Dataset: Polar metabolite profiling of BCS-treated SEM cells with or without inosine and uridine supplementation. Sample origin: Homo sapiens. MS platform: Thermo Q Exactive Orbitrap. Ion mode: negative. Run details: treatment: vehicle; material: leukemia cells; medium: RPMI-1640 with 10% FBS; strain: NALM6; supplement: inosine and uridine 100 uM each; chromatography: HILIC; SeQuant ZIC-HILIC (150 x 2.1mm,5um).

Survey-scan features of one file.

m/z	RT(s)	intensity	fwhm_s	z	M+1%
94.981	16	3.9e6	11	-	-
94.981	35	3.8e6	17	-	-
94.981	56	3.7e6	7	-	-
94.981	76	3.6e6	10	1	1
94.981	79	3.8e6	33	1	0
885.554	109	3.0e6	20	1	51
283.264	112	1.0e7	16	1	19
227.202	114	4.4e6	18	1	17
255.233	115	1.1e7	21	1	18
788.549	115	1.9e6	21	-	-
820.574	118	3.0e6	38	-	-
333.014	120	8.3e7	26	1	16
306.985	120	5.6e7	26	1	12
350.975	120	4.8e7	26	1	14
423.026	120	4.7e6	26	-	-
180.013	120	4.4e6	19	1	12
408.980	122	7.7e6	18	1	15
422.996	123	7.1e8	26	1	19
379.006	123	6.6e8	25	1	17
226.018	123	1.8e8	19	1	10
847.005	123	1.4e8	17	1	39
153.998	123	1.3e8	19	1	6
242.013	123	3.5e7	19	1	9
152.990	123	1.5e7	26	1	11
332.006	123	1.1e7	17	-	-
349.009	123	8.7e6	17	1	11
454.968	123	7.2e6	25	1	23
94.114	123	6.6e6	17	-	-
265.029	123	5.4e6	17	-	-
832.987	123	3.8e6	11	1	51
347.034	123	3.5e6	19	1	24
260.992	123	3.5e6	17	1	24
275.979	123	3.3e6	26	-	-
420.033	123	2.6e6	24	1	22
94.226	123	2.3e6	17	-	-
94.113	123	2.1e6	17	-	-
335.009	124	6.3e6	25	-	-
364.990	124	5.8e6	25	1	23
276.987	124	3.2e6	29	-	-
224.003	124	2.3e6	29	-	-
212.003	124	2.2e6	19	-	-
157.124	128	4.5e6	11	1	13
242.176	131	1.1e7	13	1	16
143.109	132	2.0e6	14	-	-
228.161	134	3.5e6	9	1	18
135.058	143	1.6e7	14	1	7
129.057	143	4.1e6	13	-	-
277.029	143	2.2e6	10	1	28
703.999	144	8.4e6	9	1	28
236.003	144	4.2e6	10	1	11
192.013	144	2.8e6	10	1	9
661.057	144	2.3e6	12	1	30
155.994	144	1.9e6	15	-	-
155.987	146	9.4e6	10	1	7
161.037	146	1.9e6	10	-	-
381.981	154	3.7e6	14	1	17
190.055	157	2.1e6	16	-	-
94.981	159	3.8e6	8	-	-
646.987	162	5.5e6	32	-	-
178.993	163	1.0e7	36	1	9
366.970	164	3.1e6	14	-	-
94.981	165	3.9e6	16	-	-
121.031	165	2.0e6	16	1	7
110.992	169	4.7e6	6	-	-
148.995	171	6.7e6	36	1	8
458.909	172	1.3e7	24	1	19
138.987	172	6.0e6	7	-	-
110.992	176	1.1e7	7	-	-
126.970	178	1.2e7	9	1	7
338.958	179	7.5e6	26	-	-
365.975	180	1.0e7	20	1	14
426.937	181	2.5e8	24	1	17
122.993	181	1.5e7	6	-	-
292.964	181	1.1e7	26	1	14
381.970	181	3.0e6	21	-	-
156.960	181	3.0e6	33	-	-
154.964	183	3.0e7	38	-	-
142.964	183	4.0e6	30	-	-
170.959	183	2.0e6	29	-	-
382.947	184	3.6e6	31	1	21
123.010	184	2.7e6	20	-	-
291.956	184	2.5e6	23	-	-
126.969	185	1.2e7	31	-	-
818.971	185	3.1e6	18	1	34
136.005	185	3.0e6	21	-	-
228.951	186	1.4e7	31	1	5
184.962	187	7.4e7	36	-	-
122.992	187	3.4e7	10	-	-
139.991	187	9.6e6	7	-	-
289.953	187	3.0e6	30	-	-
82.996	187	2.2e6	17	-	-
186.958	188	7.1e6	32	-	-
155.968	188	2.5e6	25	-	-
319.970	188	2.4e6	25	-	-
410.960	189	5.6e6	18	-	-
395.015	189	2.1e6	9	-	-
106.997	192	3.1e6	9	-	-
185.965	193	4.6e6	31	-	-
822.913	194	9.3e6	25	1	42
155.994	194	8.9e6	18	-	-
87.996	194	3.5e6	9	-	-
106.997	195	3.2e6	8	-	-
153.990	195	2.7e6	45	-	-
138.993	196	2.2e6	10	-	-
138.969	196	2.0e6	14	-	-
258.998	196	1.9e6	8	-	-
110.992	197	4.9e7	26	-	-
394.753	199	3.4e6	21	-	-
94.996	201	3.4e6	15	-	-
135.031	201	2.0e6	54	-	-
153.994	202	1.2e7	21	-	-
106.997	203	3.8e6	6	-	-
395.171	203	3.0e6	24	-	-
257.951	203	2.3e6	11	-	-
416.947	203	1.9e6	33	-	-
122.993	204	4.2e7	8	-	-
129.021	205	8.0e6	15	-	-
394.923	205	2.8e6	30	-	-
153.994	209	1.1e7	7	-	-
138.981	209	2.5e6	6	-	-
257.867	211	4.9e6	9	-	-
257.939	211	2.2e6	13	-	-
124.000	212	6.1e6	33	-	-
395.175	212	4.4e6	30	-	-
212.018	212	2.6e6	106	-	-
124.995	214	1.1e7	115	-	-
87.885	215	1.5e7	21	-	-
212.984	215	5.1e6	38	-	-
168.046	216	2.5e6	16	-	-
141.986	216	2.2e6	24	-	-
395.007	217	4.0e6	30	-	-
260.987	218	2.8e7	101	1	10
257.874	218	6.1e6	28	-	-
258.004	218	5.5e6	38	-	-
138.993	218	3.4e6	25	-	-
82.996	218	2.9e6	33	-	-
258.024	218	2.4e6	13	-	-
173.007	218	2.1e6	33	-	-
233.977	218	2.0e6	8	-	-
273.976	219	6.0e7	107	-	-
110.993	219	5.4e7	8	-	-
106.997	219	5.1e6	16	-	-
229.999	219	2.6e6	26	-	-
153.994	220	1.5e7	25	-	-
229.959	220	5.9e6	114	-	-
395.181	220	4.3e6	9	-	-
189.980	220	2.1e6	64	-	-
276.976	220	2.0e6	7	-	-
258.007	222	5.3e6	24	-	-
394.923	222	3.5e6	9	-	-
395.015	222	3.5e6	33	-	-
215.988	222	2.2e6	30	-	-
135.987	223	7.6e6	62	-	-
259.963	223	2.1e6	14	-	-
275.979	224	6.6e7	106	-	-
257.967	224	2.3e7	106	-	-
258.000	224	8.6e6	105	-	-
138.982	224	2.7e6	7	-	-
188.985	224	2.7e6	13	-	-
200.014	224	2.5e6	16	-	-
110.992	225	5.6e7	23	-	-
227.005	225	2.0e7	108	-	-
198.003	225	4.0e6	31	-	-
394.761	226	3.6e6	32	-	-
258.088	227	5.4e6	41	-	-
106.997	227	5.2e6	20	-	-
184.024	227	2.8e6	11	-	-
151.982	230	8.2e6	47	-	-
228.008	230	3.0e6	14	-	-
154.994	231	2.5e6	9	-	-
261.990	232	2.0e6	8	-	-
232.993	233	4.9e6	72	-	-
124.988	233	3.8e6	23	-	-
395.994	233	3.1e6	18	-	-
257.993	234	2.0e7	102	-	-
151.982	234	8.3e6	12	-	-
275.972	234	6.4e6	101	-	-
139.987	234	3.8e6	26	-	-
394.748	234	3.4e6	25	-	-
138.990	235	7.9e6	13	-	-
215.995	235	7.1e6	95	-	-
225.997	235	4.3e6	105	-	-
122.992	237	5.9e7	37	-	-
138.021	237	2.7e7	107	-	-
233.982	237	1.9e7	105	-	-
352.971	237	1.6e7	107	-	-
228.013	237	1.5e7	108	-	-
228.979	237	5.9e6	105	-	-
88.106	237	3.0e6	80	-	-
169.993	238	1.5e8	108	-	-
87.885	238	2.3e7	22	-	-
153.994	238	1.5e7	7	-	-
176.985	238	2.0e6	46	-	-
123.988	239	3.3e6	61	-	-
277.990	240	2.4e6	7	-	-
259.977	241	2.8e8	107	-	-
110.992	241	5.3e7	16	-	-
231.990	241	2.8e7	106	-	-
199.011	241	1.8e7	106	-	-
230.982	241	9.2e6	103	-	-
257.867	241	5.8e6	44	-	-
177.980	241	4.5e6	87	-	-
277.975	242	7.7e6	102	-	-
138.993	242	3.5e6	16	-	-
353.974	242	2.8e6	46	-	-
140.992	242	2.5e6	97	-	-
205.987	243	2.2e7	103	-	-
244.974	243	9.4e6	101	-	-
261.974	243	5.3e6	6	-	-
234.985	243	2.5e6	56	-	-
151.995	243	2.0e6	45	-	-
274.980	245	9.9e6	95	-	-
94.996	245	5.8e6	46	-	-
394.923	245	3.9e6	18	-	-
234.970	245	3.3e6	74	-	-
139.024	245	2.6e6	53	-	-
257.970	246	2.1e7	103	-	-
203.995	246	9.8e6	105	-	-
256.974	246	6.4e6	21	-	-
257.959	246	5.3e6	108	-	-
154.997	246	3.8e6	22	-	-
164.990	246	3.2e6	61	-	-
350.975	247	1.7e8	109	1	16
110.992	247	5.8e7	36	-	-
257.995	247	2.4e7	105	1	13
217.987	247	1.1e7	105	-	-
262.983	247	3.4e6	21	-	-
152.986	247	2.5e6	12	-	-
155.977	247	2.1e6	49	-	-
138.987	248	4.2e8	107	-	-
213.992	248	1.8e7	105	-	-
198.991	248	1.2e7	107	-	-
202.988	248	2.7e6	37	-	-
257.981	249	3.1e9	107	1	14
229.987	249	2.7e8	107	-	-
303.974	249	4.9e7	107	-	-
193.008	249	1.3e7	106	-	-
172.024	249	1.1e7	93	-	-
107.992	249	7.8e6	114	-	-
185.970	249	6.1e6	60	-	-
214.988	249	4.9e6	87	-	-
123.996	249	4.6e6	89	-	-
152.990	250	2.2e8	114	1	6
170.996	250	1.1e7	105	-	-
205.975	250	3.0e6	60	-	-
164.019	250	2.4e6	112	-	-
106.997	251	4.8e6	12	-	-
395.168	251	4.2e6	57	-	-
153.990	251	3.3e6	29	-	-
141.986	251	2.1e6	23	-	-
261.980	253	2.6e7	105	-	-
174.003	253	4.4e6	14	-	-
257.955	253	4.1e6	25	-	-
176.985	254	2.5e6	12	-	-
122.992	255	5.9e7	17	-	-
140.983	255	2.2e7	106	-	-
155.001	255	2.0e7	93	-	-
153.993	255	9.7e6	9	-	-
171.016	255	6.2e6	69	-	-
257.875	255	6.1e6	37	-	-
175.487	255	4.0e6	22	-	-
394.915	255	3.5e6	13	-	-
233.977	255	3.0e6	49	-	-
173.008	255	2.5e6	66	-	-
196.980	256	3.5e7	101	-	-
87.885	256	2.9e7	12	-	-
87.883	256	8.7e6	22	-	-
199.983	256	8.5e6	95	-	-
135.987	256	8.4e6	41	-	-
258.004	256	5.5e6	46	-	-
395.007	256	4.7e6	47	-	-
228.997	256	4.0e6	40	-	-
201.002	257	5.3e6	56	-	-
175.983	257	3.9e6	25	-	-
207.983	257	2.9e6	69	-	-
258.028	257	2.0e6	10	-	-
308.990	258	8.2e6	98	-	-
106.997	258	6.5e6	6	-	-
398.956	258	5.8e6	76	-	-
273.969	258	2.1e6	7	-	-
174.985	260	2.8e7	101	-	-
201.993	260	5.6e6	44	-	-
226.009	260	4.9e6	106	-	-
259.970	260	4.8e6	68	-	-
201.022	260	4.0e6	22	-	-
260.969	260	3.6e6	20	-	-
394.986	261	1.4e7	95	-	-
245.982	261	1.1e7	105	1	21
162.003	261	6.3e6	99	-	-
306.967	261	5.0e6	82	-	-
197.481	261	4.6e6	11	-	-
111.996	261	4.0e6	106	-	-
261.990	261	2.3e6	13	-	-
257.939	261	1.9e6	17	-	-
241.974	261	1.9e6	38	-	-
139.991	262	3.0e7	82	-	-
232.974	262	2.8e7	103	-	-
232.986	262	5.0e6	13	-	-
262.988	262	4.5e6	66	-	-
138.982	262	3.0e6	49	-	-
206.991	262	2.9e6	99	-	-
202.988	262	2.7e6	38	-	-
260.980	263	4.0e7	103	-	-
200.018	263	2.6e7	105	-	-
189.993	263	4.5e6	40	-	-
310.977	263	2.4e6	5	-	-
121.000	263	2.3e6	86	-	-
230.990	264	3.5e7	107	-	-
204.979	264	7.9e6	102	-	-
124.000	264	7.5e6	76	-	-
422.996	264	3.3e6	12	-	-
379.006	264	2.6e6	18	-	-
153.994	265	1.5e7	14	-	-
304.978	265	9.0e6	101	-	-
258.096	265	5.1e6	6	-	-
122.992	266	5.9e7	37	-	-
231.983	266	2.5e7	105	-	-
205.983	268	2.1e6	18	-	-
87.885	269	3.2e7	10	-	-
795.940	269	6.5e6	28	-	-
106.997	269	6.0e6	9	-	-
791.016	269	4.7e6	68	-	-
201.997	269	2.0e6	10	-	-
308.981	270	5.3e7	106	-	-
276.988	270	2.7e7	90	-	-
197.978	270	4.0e6	39	-	-
88.107	270	3.9e6	45	-	-
394.915	270	2.7e6	10	-	-
243.985	270	2.7e6	80	-	-
394.755	271	5.8e6	70	-	-
134.008	271	3.7e6	84	-	-
139.024	271	2.3e6	9	-	-
151.982	272	9.4e6	52	-	-
258.092	272	7.8e6	37	-	-
395.174	272	6.1e6	66	-	-
260.969	272	2.2e6	10	-	-
305.970	273	6.3e6	103	-	-
94.996	273	6.0e6	13	-	-
258.089	273	5.9e6	58	-	-
229.016	273	2.5e6	52	-	-
259.963	273	2.2e6	8	-	-
305.978	273	2.0e6	28	-	-
394.965	277	3.0e9	107	1	17
153.994	277	1.2e7	9	-	-
98.743	277	6.2e6	103	-	-
200.984	277	2.1e6	7	-	-
112.988	278	3.8e6	32	-	-
154.997	278	2.6e6	15	-	-
197.987	279	1.6e8	108	-	-
110.992	279	5.3e7	9	-	-
139.991	279	2.9e7	24	-	-
258.008	279	3.4e6	26	-	-
395.995	279	3.4e6	47	-	-
278.983	279	3.3e6	41	-	-
109.985	279	1.9e6	16	-	-
306.985	280	5.7e8	105	1	12
153.998	280	2.9e8	99	-	-
106.997	280	5.7e6	15	-	-
141.986	280	1.9e6	8	-	-
790.941	281	7.0e8	67	1	37
87.885	281	3.3e7	16	-	-
394.938	281	2.3e7	98	1	12
155.994	281	1.4e7	92	-	-
87.997	281	1.1e7	60	-	-
301.011	281	6.3e6	94	-	-
216.979	283	8.5e6	100	-	-
277.996	283	5.8e6	13	-	-
321.985	283	5.5e6	41	-	-
152.986	283	4.0e6	14	-	-
153.994	284	1.2e7	9	-	-
171.989	284	7.3e6	103	-	-
94.996	284	5.3e6	17	-	-
352.981	284	4.3e6	13	-	-
394.923	284	4.0e6	33	-	-
214.996	284	3.6e6	40	-	-
243.990	284	2.0e6	9	-	-
138.970	284	1.9e6	26	-	-
260.992	285	3.6e7	94	-	-
394.943	285	2.0e7	82	-	-
309.984	285	8.1e6	103	-	-
398.967	285	5.9e6	72	-	-
307.004	285	3.9e6	44	-	-
152.985	285	3.8e6	18	-	-
197.007	285	1.9e6	30	-	-
394.930	286	8.4e6	91	-	-
204.999	286	2.2e6	15	-	-
167.989	286	2.0e6	28	-	-
110.992	287	5.1e7	13	-	-
88.107	287	3.6e6	25	-	-
207.983	287	2.0e6	18	-	-
242.982	288	1.9e7	103	1	10
168.985	288	8.8e6	114	-	-
175.011	288	5.3e6	93	-	-
153.994	289	1.3e7	12	-	-
261.996	289	5.7e6	79	-	-
106.997	289	5.5e6	6	-	-
257.875	289	4.3e6	15	-	-
584.977	289	3.3e6	18	-	-
258.999	289	2.9e6	44	-	-
189.980	289	2.2e6	21	-	-
